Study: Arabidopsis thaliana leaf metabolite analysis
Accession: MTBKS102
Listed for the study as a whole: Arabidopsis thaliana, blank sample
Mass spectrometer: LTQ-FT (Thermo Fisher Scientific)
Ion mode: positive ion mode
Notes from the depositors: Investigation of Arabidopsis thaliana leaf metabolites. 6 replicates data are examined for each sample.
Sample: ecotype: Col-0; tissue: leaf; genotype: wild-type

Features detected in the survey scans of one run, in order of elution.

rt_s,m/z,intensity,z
1833,376.039,8.8e4,-
1834,924.052,4.6e4,-
1835,924.195,4.5e4,-
1836,923.909,4.9e4,-
1839,235.180,1.9e5,-
1843,728.203,4.4e5,1
1843,1438.373,1.8e5,1
1843,733.159,9.2e4,1
1843,679.150,7.0e4,1
1844,563.140,6.5e4,-
1844,1443.326,6.1e4,1
1847,378.036,5.6e4,-
1849,309.998,7.7e4,-
1850,235.181,1.6e5,-
1850,308.001,7.9e4,-
1851,309.999,6.5e4,-
1861,235.181,1.8e5,1
1862,696.177,3.0e5,1
1862,1406.347,5.4e4,1
1862,679.150,5.1e4,1
1863,1374.319,8.6e4,1
1863,701.132,5.6e4,1
1864,376.039,7.3e4,1
1883,728.203,2.3e5,1
1883,679.150,4.3e4,-
1884,733.159,5.0e4,-
1888,309.999,6.2e4,-
1893,517.203,6.8e4,1
1899,309.998,7.4e4,-
1903,235.181,1.5e5,1
1905,235.180,1.8e5,-
1905,308.002,5.1e4,-
1910,376.038,1.1e5,-
1911,235.180,1.6e5,1
1912,376.039,7.5e4,-
1914,1438.372,1.3e5,1
1914,679.150,1.1e5,1
1914,309.999,5.0e4,-
1914,1443.328,4.5e4,1
1915,728.203,3.4e5,1
1915,733.159,7.6e4,1
1915,563.139,5.7e4,-
1927,235.181,1.8e5,1
1928,308.001,7.1e4,-
1932,235.181,1.7e5,1
1944,235.181,1.8e5,-
1956,1059.193,9.6e4,-
1956,308.001,6.2e4,-
1956,1400.276,5.9e4,-
1957,1416.247,4.8e4,-
1958,700.140,1.2e5,2
1958,735.085,5.8e4,1
1958,207.065,4.9e4,-
1958,1060.197,4.8e4,-
1959,870.179,2.5e5,2
1959,698.193,1.9e5,1
1959,1075.165,1.8e5,1
1959,1415.243,7.9e4,-
1959,1065.210,6.7e4,1
1959,225.076,6.1e4,-
1961,703.148,1.9e5,1
1961,1399.271,8.4e4,-
1961,309.998,7.4e4,-
1961,341.087,4.9e4,-
1971,309.998,7.6e4,-
1973,235.181,1.5e5,1
1974,363.069,6.0e4,-
1975,358.113,2.8e5,1
1975,698.193,8.7e4,1
1975,719.113,5.8e4,1
1982,309.998,7.3e4,-
1987,235.181,1.9e5,-
1989,235.181,1.8e5,-
1994,376.038,1.1e5,-
1994,308.002,5.0e4,-
2000,235.181,1.7e5,-
2005,308.001,6.0e4,-
2010,235.181,1.7e5,1
2017,235.181,1.8e5,1
2028,508.154,5.2e4,-
2032,235.181,1.7e5,-
2032,309.998,7.7e4,-
2042,235.181,1.9e5,1
2047,235.181,1.5e5,1
2049,235.181,1.8e5,1
2049,309.998,7.9e4,-
2055,575.176,7.2e4,-
2056,308.002,4.6e4,-
2057,457.207,4.5e4,-
2058,235.181,1.4e5,1
2065,882.390,7.2e4,1
2067,235.181,1.8e5,-
2068,742.219,1.2e5,1
2070,235.180,1.9e5,1
2070,821.324,5.4e4,-
2076,235.181,1.9e5,1
2076,308.001,8.5e4,-
2080,457.207,6.5e4,-
2082,742.219,1.3e5,1
2082,710.192,5.8e4,1
2083,309.999,6.6e4,-
2088,235.181,1.9e5,1
2090,457.207,1.3e5,1
2091,512.234,5.4e4,-
2093,495.207,4.4e4,-
2098,235.181,1.8e5,1
2104,308.002,5.4e4,1
2106,612.192,5.6e4,-
2110,309.998,8.0e4,-
2110,235.181,1.9e5,-
2110,742.219,4.8e4,1
2112,309.999,4.7e4,-
2113,308.002,4.9e4,-
2116,235.181,1.7e5,-
2117,496.181,4.6e4,-
2120,235.181,1.9e5,-
2130,309.998,5.3e4,-
2130,235.181,1.9e5,-
2132,235.181,2.0e5,-
2135,202.126,4.3e4,-
2140,376.040,5.3e4,-
2140,378.037,4.9e4,-
2143,235.181,1.9e5,1
2149,235.181,1.7e5,-
2154,308.001,8.3e4,-
2156,235.180,2.0e5,-
2156,308.001,8.1e4,-
2156,543.207,4.3e4,-
2160,309.999,7.9e4,-
2164,235.181,1.6e5,1
2170,235.180,1.9e5,1
2170,810.415,1.6e5,-
2171,308.001,9.5e4,-
2171,309.998,9.2e4,-
2182,235.181,1.9e5,-
2185,543.207,6.8e4,1
2185,560.234,4.5e4,-
2188,378.035,1.1e5,-
2193,235.181,1.9e5,1
2196,378.037,5.3e4,-
2199,309.999,5.9e4,-
2204,235.181,2.0e5,-
2204,308.001,9.0e4,-
2204,309.998,8.7e4,-
2206,518.296,5.6e4,-
2207,501.269,9.5e4,-
2207,523.251,6.8e4,1
2207,339.217,5.2e4,-
2209,235.181,1.3e5,-
2209,308.001,8.8e4,-
2212,376.040,7.4e4,-
2220,309.998,9.0e4,1
2221,235.181,2.2e5,-
2232,235.181,1.7e5,-
2236,1132.548,5.6e4,1
2237,235.181,2.0e5,-
2249,235.181,2.0e5,-
2250,1114.537,3.3e5,1
2251,308.001,5.3e4,-
2255,235.181,1.9e5,-
2267,1146.563,8.5e4,1
2267,510.197,5.0e4,-
2271,235.181,2.0e5,-
2271,810.916,1.2e5,-
2279,1132.547,4.5e4,1
2282,309.998,1.0e5,-
2283,1146.563,7.5e4,1
2284,396.223,5.6e4,-
2284,401.178,4.6e4,-
2293,235.180,1.8e5,1
2302,1128.552,3.2e5,1
2305,235.181,2.0e5,-
2305,378.036,8.3e4,-
2305,1146.563,6.3e4,-
2306,1114.537,3.3e5,1
2312,1156.547,1.1e5,1
2312,378.037,6.4e4,1
2316,235.181,2.1e5,1
2317,309.998,8.5e4,-
2321,235.181,2.0e5,-
2322,309.999,5.0e4,-
2325,235.181,2.0e5,-
2327,235.181,1.8e5,-
2327,811.418,6.5e4,-
2328,1174.559,5.8e4,1
2330,1142.568,1.4e5,1
2330,529.301,7.3e4,-
2331,551.283,5.6e4,-
2349,235.181,2.0e5,1
2352,551.283,6.5e4,1
2352,546.327,4.9e4,-
2352,529.301,4.2e4,-
2355,235.181,2.0e5,-
2367,1128.552,1.4e5,1
2367,309.999,6.5e4,-
2371,235.181,1.9e5,1
2371,309.998,9.2e4,-
2372,308.001,9.4e4,-
2375,235.181,1.8e5,-
2376,1156.547,5.2e4,1
2382,308.001,6.7e4,1
2383,1188.573,5.8e4,1
2388,235.181,1.9e5,1
2388,1156.583,1.0e5,1
2394,235.181,2.1e5,-
2395,482.223,1.7e5,1
2395,487.179,4.9e4,-
2399,1184.578,4.9e4,1
2400,309.998,8.6e4,-
2403,235.181,1.8e5,-
2406,235.181,1.6e5,1
2411,376.039,9.4e4,1
2416,235.181,1.7e5,-
2433,309.999,6.9e4,-
2439,308.001,9.0e4,-
2444,235.181,2.0e5,-
2444,376.038,1.1e5,-
2444,308.001,1.0e5,1
2449,235.181,1.6e5,-
2466,235.181,1.9e5,-
2467,376.039,8.2e4,-
2468,235.181,1.2e5,-
2473,235.181,2.0e5,-
2478,309.998,1.1e5,-
2482,234.098,5.0e4,-
2484,234.098,6.6e4,-
2492,309.998,8.3e4,-
2495,309.998,9.2e4,-
2498,235.181,1.6e5,-
2501,308.002,6.3e4,-
2503,378.036,6.9e4,-
2510,309.998,9.0e4,-
2511,308.001,9.8e4,-
2516,235.181,1.9e5,-
2517,309.998,1.1e5,-
2527,235.181,1.9e5,1
2532,309.998,9.4e4,-
2539,235.181,1.6e5,-
2548,308.002,7.3e4,-
2551,235.181,1.2e5,-
2554,831.450,6.7e4,1
2554,826.495,5.5e4,1
2556,308.001,1.2e5,-
2556,309.998,1.1e5,1
2558,235.181,2.0e5,1
2565,235.181,1.8e5,1
2569,235.181,1.6e5,-
2569,378.036,6.4e4,-
2569,309.998,9.8e4,-
2574,235.181,1.6e5,-
2575,309.998,1.0e5,-
2579,235.181,1.9e5,1
2581,235.181,1.9e5,-
2581,309.998,9.0e4,-
2591,309.998,1.2e5,-
2592,235.181,1.8e5,1
2603,309.998,1.0e5,-
2604,235.181,1.5e5,1
2610,831.450,7.4e4,1
2610,826.495,6.1e4,1
2615,235.180,1.8e5,-
2617,235.181,1.7e5,-
2626,235.181,1.7e5,-
2631,235.181,1.7e5,1
2640,863.477,6.1e4,1
2646,235.181,1.9e5,-
2656,309.999,1.0e5,-
2660,235.181,1.8e5,1
2663,309.999,6.5e4,-
2668,235.181,1.8e5,-
2672,613.483,9.0e4,1
2677,840.510,7.3e4,1
2678,845.465,1.2e5,1
2686,859.481,4.7e4,-
2687,309.998,1.1e5,-
2691,960.574,9.6e4,-
2694,954.615,2.1e5,1
2694,308.002,7.6e4,-
2694,376.039,5.9e4,-
2697,959.571,1.6e5,-
2698,235.181,2.1e5,-
2704,376.040,7.9e4,-
2708,235.181,1.7e5,1
2713,376.038,1.2e5,-
2715,235.180,1.9e5,1
2716,308.001,9.9e4,-
2719,815.455,1.5e5,1
2720,1254.534,4.4e4,-
2722,810.499,7.6e4,1
2727,235.181,1.6e5,-
2729,845.465,1.4e5,1
2729,840.510,6.0e4,-
2729,873.461,4.4e4,1
2730,235.181,2.0e5,1
2731,309.998,1.4e5,-
2732,235.181,1.8e5,1
2742,1253.531,6.4e4,-
2745,235.181,1.7e5,-
2748,235.180,1.9e5,1
2748,309.998,1.2e5,-
2751,235.181,1.9e5,-
2751,309.998,1.2e5,-
2752,891.508,4.3e4,-
2756,833.466,6.8e4,1
2757,235.181,1.7e5,-
2758,815.455,2.2e5,-
2758,810.500,6.4e4,-
2758,877.492,6.5e4,1
2762,311.995,4.5e4,-
2765,235.181,2.0e5,-
2768,816.459,9.9e4,-
2770,905.487,1.5e5,1
2774,309.998,1.3e5,-
2774,877.493,4.6e4,1
2777,235.181,1.5e5,-
2779,308.001,1.2e5,-
2785,235.181,2.2e5,1
2785,308.001,1.4e5,1
2794,877.492,1.1e5,1
2798,901.492,5.2e4,-
2799,235.181,1.3e5,1
2799,810.499,6.5e4,-
2802,815.455,4.1e5,1
2807,873.497,1.4e5,1
2807,875.476,8.4e4,1
2811,757.414,1.1e5,1
2816,235.180,2.0e5,1
2816,308.001,1.3e5,-
2816,610.284,9.3e4,-
2824,810.500,5.4e4,1
2825,815.455,4.9e5,1
2826,235.181,2.0e5,-
2828,309.998,1.2e5,-
2829,235.181,1.8e5,-
2829,311.995,4.3e4,-
2831,235.180,2.1e5,-
2832,813.439,4.9e4,1
2836,847.482,9.8e4,-
2838,877.493,1.0e5,1
2840,875.477,1.0e5,1
2846,308.001,8.9e4,-
2850,843.486,1.1e5,1
2853,309.999,1.0e5,-
2854,847.481,9.9e4,1
2855,609.281,2.6e5,-
2855,235.181,2.1e5,-
2856,308.001,7.7e4,-
2859,235.181,2.1e5,-
2860,309.998,1.4e5,-
2866,815.455,1.1e5,1
2866,308.002,7.3e4,-
2871,235.181,1.9e5,-
2878,797.444,2.2e6,1
2878,792.489,5.0e5,1
2878,1181.664,9.1e4,-
2878,1384.741,8.3e4,1
2878,794.436,6.3e4,-
2879,613.410,4.9e5,1
2879,775.463,2.6e5,1
2879,813.419,1.9e5,1
2879,1182.668,1.2e5,-
2879,1009.636,5.7e4,1
2880,1150.494,9.0e4,1
2881,1182.165,1.8e5,1
2881,1383.737,1.1e5,-
2881,1119.726,4.3e4,-
2883,1125.685,4.3e5,-
2883,1102.700,8.3e4,1
2883,794.938,7.1e4,-
2883,794.495,5.8e4,-
2884,847.482,7.5e4,-
2885,235.181,2.1e5,-
2887,848.485,4.3e4,-
2889,875.477,1.7e5,1
2890,1139.653,6.9e4,-
2893,235.181,1.9e5,-
2894,1123.625,1.3e5,-
2896,1124.628,7.9e4,-
2898,1123.678,1.7e6,1
2898,1126.688,1.3e5,-
2900,843.487,1.8e5,-
2902,235.181,2.0e5,-
2907,844.490,8.1e4,1
2910,235.181,2.0e5,-
2913,308.001,1.3e5,-
2913,824.516,1.0e5,1
2913,645.436,4.5e4,-
2917,235.181,1.8e5,1
2917,845.445,6.3e4,1
2923,829.471,6.3e5,1
2923,235.181,2.0e5,1
2923,857.466,1.2e5,1
2931,847.482,6.5e4,-
2933,308.002,1.0e5,-
2935,235.181,1.9e5,-
2938,799.460,6.1e4,1
2939,308.001,9.1e4,-
2949,235.181,1.9e5,1
2949,852.511,5.3e4,-
2951,857.466,3.9e5,1
